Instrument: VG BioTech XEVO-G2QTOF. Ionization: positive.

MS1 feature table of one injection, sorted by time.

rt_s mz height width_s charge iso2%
4 186.976 1.2e2 4 - -
5 142.960 2.6e2 1 - -
5 184.967 1.8e2 2 - -
6 107.949 2.7e2 2 - -
7 130.010 1.4e2 2 - -
7 169.976 1.3e2 2 - -
7 184.984 2.1e2 7 - -
8 117.934 3.0e2 2 - -
8 147.928 1.4e2 3 - -
8 102.012 1.3e2 5 - -
9 171.993 1.5e2 6 - -
10 139.964 1.9e2 1 - -
10 106.993 1.2e2 5 - -
10 169.978 1.4e2 6 - -
10 153.127 1.1e2 3 - -
10 96.961 1.9e2 4 - -
10 149.930 1.6e2 4 - -
12 97.968 3.0e2 7 - -
12 154.968 1.3e2 1 - -
13 142.962 2.1e2 2 - -
13 147.932 1.1e2 7 - -
13 107.948 1.6e2 2 - -
13 182.959 1.5e2 3 - -
15 130.009 1.7e2 3 - -
15 102.015 1.2e2 3 - -
16 156.967 2.3e2 3 - -
16 139.962 1.7e2 5 - -
17 159.966 3.1e2 12 - -
17 142.961 2.2e2 3 - -
17 117.936 1.5e2 2 - -
17 106.991 1.4e2 2 - -
17 140.997 1.2e2 2 - -
17 149.931 1.2e2 6 - -
18 187.965 2.0e2 2 - -
18 161.969 1.2e2 6 - -
18 102.011 1.9e2 5 - -
19 117.934 2.3e2 4 - -
19 184.987 1.7e2 4 - -
19 107.952 1.9e2 4 - -
19 89.939 1.3e2 5 - -
19 96.961 1.8e2 6 - -
19 145.952 1.4e2 2 - -
21 199.990 1.3e2 4 - -
21 154.965 1.3e2 6 - -
22 186.982 1.4e2 3 - -
23 143.958 2.4e2 2 - -
23 171.994 1.7e2 6 - -
23 142.956 1.4e2 2 - -
23 147.930 1.8e2 6 - -
24 154.969 1.6e2 4 - -
24 159.972 2.0e2 6 - -
25 128.970 1.2e2 3 - -
26 186.963 2.0e2 3 - -
26 146.932 1.2e2 3 - -
26 102.014 1.2e2 4 - -
26 145.954 1.4e2 2 - -
27 128.952 3.7e2 4 - -
27 184.986 2.7e2 6 - -
27 154.992 1.2e2 4 - -
28 130.004 1.5e2 4 - -
30 118.943 3.3e2 3 - -
30 139.959 1.1e2 5 - -
30 139.964 2.0e2 3 - -
31 143.959 2.9e2 7 - -
31 153.124 1.4e2 3 - -
32 142.960 1.9e2 2 - -
33 182.960 1.9e2 1 - -
33 96.960 1.6e2 1 - -
33 130.008 2.3e2 1 - -
34 142.960 2.4e2 2 - -
34 117.934 2.6e2 3 - -
34 171.991 1.9e2 5 - -
34 145.930 1.9e2 2 - -
35 147.929 1.2e2 5 - -
35 97.967 1.2e2 2 - -
35 182.965 1.1e2 2 - -
36 143.958 2.2e2 6 - -
36 96.958 1.4e2 2 - -
36 145.955 1.3e2 2 - -
36 143.954 1.8e2 4 - -
37 159.970 3.4e2 6 - -
37 107.950 1.8e2 5 - -
37 149.931 1.1e2 5 - -
37 142.961 2.5e2 3 - -
37 96.961 1.8e2 3 - -
37 187.959 1.3e2 5 - -
37 169.974 1.3e2 4 - -
38 139.967 2.4e2 3 - -
39 130.009 1.7e2 4 - -
39 102.011 1.5e2 4 - -
40 118.942 3.0e2 6 - -
40 161.971 1.2e2 3 - -
41 113.964 3.4e2 7 - -
41 156.964 2.2e2 2 - -
41 147.929 1.3e2 4 - -
41 142.962 1.6e2 1 - -
43 160.992 2.6e2 3 - -
44 94.545 1.7e2 3 - -
45 414.925 2.1e2 4 - -
45 100.024 1.7e2 4 - -
51 158.081 3.7e2 5 - -
52 335.067 2.2e2 6 - -
56 99.043 3.6e2 6 - -
56 517.001 2.5e2 10 - -
56 429.939 1.2e2 7 - -
57 111.042 3.8e2 7 - -
57 140.995 3.3e2 9 - -
57 95.048 2.3e2 6 - -
57 517.014 1.5e2 8 - -
58 168.989 3.4e2 6 - -
58 324.016 3.1e2 11 - -
58 476.162 3.0e2 4 - -
58 128.106 2.8e2 3 - -
58 397.040 2.7e2 5 - -
58 171.028 2.6e2 11 - -
58 146.119 2.3e2 7 - -
58 332.561 1.9e2 7 - -
58 233.979 1.8e2 9 - -
58 150.981 1.7e2 7 - -
58 378.025 1.4e2 5 - -
58 149.067 1.3e2 9 - -
58 113.022 1.3e2 10 - -
59 256.079 3.1e2 5 - -
59 738.158 3.0e2 5 - -
59 592.989 1.8e2 8 - -
59 463.069 1.4e2 6 - -
59 186.077 1.3e2 10 - -
59 87.043 1.3e2 4 - -
60 219.965 2.6e2 7 - -
61 307.080 1.9e2 8 - -
61 605.015 1.8e2 5 - -
61 131.033 2.4e2 11 - -
62 241.927 1.5e2 8 - -
62 186.111 1.5e2 6 - -
63 141.959 2.6e2 7 - -
63 89.022 2.6e2 9 - -
64 172.060 2.7e2 5 - -
64 291.018 2.5e2 7 - -
64 160.098 2.2e2 3 - -
65 138.053 1.9e2 4 - -
65 223.065 1.2e2 13 - -
65 229.975 2.8e2 2 - -
65 102.090 1.7e2 2 - -
65 333.963 2.5e2 2 - -
65 275.967 1.1e2 2 - -
65 259.962 2.1e2 2 - -
65 428.850 1.6e2 7 - -
66 293.006 2.4e2 5 - -
66 101.023 2.2e2 10 - -
66 150.980 2.1e2 6 - -
66 206.949 1.8e2 4 - -
66 177.959 1.6e2 3 - -
66 335.980 1.6e2 5 - -
66 393.987 1.3e2 5 - -
66 159.948 1.3e2 1 - -
66 474.860 1.1e2 3 - -
66 89.024 3.5e2 4 - -
66 285.916 2.9e2 5 - -
66 150.077 2.0e2 3 - -
66 193.924 1.4e2 3 - -
66 304.154 1.3e2 2 - -
66 279.977 1.2e2 2 - -
67 115.043 1.9e2 2 - -
67 139.006 1.2e2 1 - -
67 184.976 1.2e2 4 - -
67 278.977 3.2e2 3 - -
67 310.084 2.8e2 4 - -
67 177.956 2.5e2 3 - -
67 277.034 2.4e2 2 - -
67 393.976 2.0e2 3 - -
67 139.040 1.5e2 4 - -
68 229.974 2.7e2 2 - -
68 159.944 2.2e2 3 - -
68 99.010 1.6e2 3 - -
68 284.138 1.6e2 5 - -
68 85.027 1.1e2 3 - -
68 131.034 2.5e2 2 - -
68 175.017 2.2e2 1 - -
69 130.047 3.3e2 3 - -
69 176.999 1.2e2 2 - -
69 285.910 3.5e2 9 - -
69 95.011 2.1e2 6 - -
69 157.025 1.3e2 7 - -
69 286.909 3.2e2 4 - -
69 203.956 1.7e2 1 - -
69 210.923 1.9e2 1 - -
69 285.901 1.7e2 3 - -
70 233.055 2.6e2 3 - -
70 171.026 2.1e2 1 - -
70 229.981 1.9e2 1 - -
70 172.091 1.4e2 1 - -
70 131.034 3.0e2 3 - -
70 128.951 3.3e2 3 - -
70 72.080 1.4e2 6 - -
70 185.946 1.2e2 3 - -
71 177.041 2.9e2 2 - -
71 141.020 2.7e2 2 - -
71 174.075 2.2e2 1 - -
71 128.948 2.8e2 5 - -
71 133.031 2.4e2 3 - -
